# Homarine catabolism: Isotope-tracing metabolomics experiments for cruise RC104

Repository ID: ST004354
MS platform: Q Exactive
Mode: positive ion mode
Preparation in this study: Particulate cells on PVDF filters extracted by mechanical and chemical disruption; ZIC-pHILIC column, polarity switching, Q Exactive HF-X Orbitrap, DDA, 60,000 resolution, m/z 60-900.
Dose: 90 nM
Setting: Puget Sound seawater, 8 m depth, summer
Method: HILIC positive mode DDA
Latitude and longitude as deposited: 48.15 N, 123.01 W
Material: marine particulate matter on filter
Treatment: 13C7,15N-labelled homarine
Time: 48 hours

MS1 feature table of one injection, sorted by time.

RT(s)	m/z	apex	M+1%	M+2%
247	161.1283	7.6e3	-	-
249	84.0578	3.0e4	-	-
249	223.1074	1.4e4	-	-
250	260.1601	4.0e4	-	-
250	246.0539	2.5e4	-	-
250	83.0557	1.3e4	-	-
250	215.0874	8.3e3	-	-
252	241.1155	8.4e3	-	-
252	291.1116	8.4e3	-	-
252	170.1286	7.7e3	-	-
253	282.1419	1.0e4	-	-
255	234.1333	1.8e4	-	-
255	146.0810	9.6e3	-	-
255	195.0642	8.7e3	-	-
256	250.1281	1.7e4	-	-
258	235.1649	1.3e4	-	-
259	84.0578	3.7e4	-	-
259	138.0547	1.6e4	-	-
259	204.0865	1.4e4	-	-
259	216.0489	1.0e4	-	-
259	202.2163	1.0e4	-	-
259	493.3263	8.3e3	-	-
260	226.1286	2.9e4	-	-
260	155.0674	2.3e4	-	-
263	199.1109	2.0e4	-	-
266	176.0350	1.3e4	-	-
269	276.1074	2.1e4	21	-
269	321.1651	1.2e4	-	-
271	113.0711	1.6e4	-	-
271	211.1074	1.1e4	-	-
271	126.0459	7.8e3	-	-
272	144.1381	4.0e4	-	-
272	215.0885	7.8e3	-	-
274	78.9562	1.7e4	-	-
274	186.1123	8.5e3	-	-
275	141.0881	2.7e4	-	-
275	258.1696	1.5e4	-	-
275	304.2841	8.1e3	-	-
275	680.4791	7.6e3	-	-
278	192.0765	4.9e4	15	-
